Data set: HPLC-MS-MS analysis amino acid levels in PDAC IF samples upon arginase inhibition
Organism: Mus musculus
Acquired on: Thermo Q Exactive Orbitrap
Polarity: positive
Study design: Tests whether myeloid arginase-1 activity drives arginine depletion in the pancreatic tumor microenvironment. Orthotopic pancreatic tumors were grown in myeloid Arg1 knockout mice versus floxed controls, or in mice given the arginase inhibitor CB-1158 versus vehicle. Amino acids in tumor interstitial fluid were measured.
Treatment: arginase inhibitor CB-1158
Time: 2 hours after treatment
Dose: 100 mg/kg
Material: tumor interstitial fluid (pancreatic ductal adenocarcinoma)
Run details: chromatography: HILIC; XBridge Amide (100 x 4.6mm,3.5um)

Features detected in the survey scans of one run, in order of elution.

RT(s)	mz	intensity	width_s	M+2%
446	91.058	7.2e4	14	-
446	290.090	6.8e4	17	-
448	209.092	4.9e5	11	-
448	114.893	2.8e5	35	-
448	301.152	2.3e5	14	-
448	139.176	2.2e5	14	-
448	260.990	2.1e5	10	-
448	139.099	1.9e5	10	-
448	131.395	1.6e5	16	-
448	166.097	1.2e5	18	-
448	140.108	9.9e4	25	-
448	127.086	8.4e4	30	-
448	157.097	6.1e4	25	-
448	341.066	4.6e4	5	-
449	96.922	7.0e5	38	-
449	80.948	3.5e5	38	-
449	155.087	2.7e5	17	-
449	132.811	2.7e5	13	-
449	332.146	2.6e5	10	-
449	275.171	9.9e4	8	-
449	65.019	8.8e4	42	-
450	303.036	7.9e5	13	5
450	287.062	5.2e5	14	-
450	132.048	3.9e5	11	-
450	230.138	3.7e5	9	-
450	132.156	3.7e5	17	-
450	139.111	3.5e5	18	-
450	185.128	2.9e5	15	-
450	319.010	2.7e5	14	-
450	98.919	2.1e5	37	-
450	170.128	1.9e5	19	-
450	305.162	1.7e5	13	-
450	412.139	1.7e5	13	-
450	139.886	1.6e5	11	-
450	217.118	1.4e5	11	-
450	485.190	1.2e5	10	-
450	245.016	9.9e4	10	-
450	292.132	9.4e4	11	-
450	139.105	9.0e4	17	-
450	246.090	9.0e4	8	-
450	170.854	6.5e4	5	-
450	156.065	6.3e4	6	-
450	87.093	4.9e4	11	-
450	213.123	4.7e4	10	-
450	321.008	4.5e4	13	-
452	180.145	6.4e5	21	-
452	192.159	6.1e5	6	-
452	381.210	5.9e5	15	-
452	175.001	4.3e5	7	-
452	273.048	3.1e5	11	-
452	182.102	1.8e5	9	-
452	159.028	1.6e5	8	-
452	470.369	1.4e5	9	-
452	276.101	1.2e5	9	-
452	432.237	1.0e5	17	-
452	219.135	9.2e4	14	-
452	256.095	9.0e4	14	-
452	165.075	9.0e4	7	-
452	217.068	8.3e4	6	-
452	75.057	7.0e4	7	-
452	127.123	6.3e4	24	-
452	230.006	6.2e4	14	-
452	159.065	5.7e4	6	-
452	216.646	5.4e4	7	-
453	187.057	3.7e5	9	-
453	203.031	2.5e5	9	-
453	473.264	2.4e5	7	-
453	341.290	1.8e5	11	-
453	132.121	1.6e5	17	-
453	415.210	1.5e5	9	-
453	331.988	1.4e5	13	-
453	487.177	1.3e5	6	-
453	346.330	1.2e5	27	-
453	453.167	1.1e5	6	-
453	419.157	8.5e4	13	-
453	172.152	8.3e4	18	-
453	434.121	4.8e4	7	-
453	123.941	4.6e4	16	-
453	186.112	4.1e4	11	-
453	252.015	3.6e4	14	-
453	76.076	3.4e4	10	-
455	218.147	1.4e5	9	-
455	318.191	1.2e5	10	-
455	172.096	1.2e5	13	-
455	240.120	9.0e4	9	-
455	125.107	8.1e4	14	-
456	148.096	4.3e5	9	-
456	246.133	3.8e5	9	-
456	158.165	3.8e5	20	-
456	342.274	3.2e5	10	-
456	112.112	2.7e5	17	-
456	91.107	2.4e5	18	-
456	138.358	2.3e5	7	-
456	139.886	2.3e5	7	-
456	368.181	1.6e5	11	-
456	147.162	1.6e5	13	-
456	324.058	1.3e5	7	-
456	274.164	1.1e5	10	-
456	215.138	1.1e5	24	-
456	69.070	1.1e5	10	-
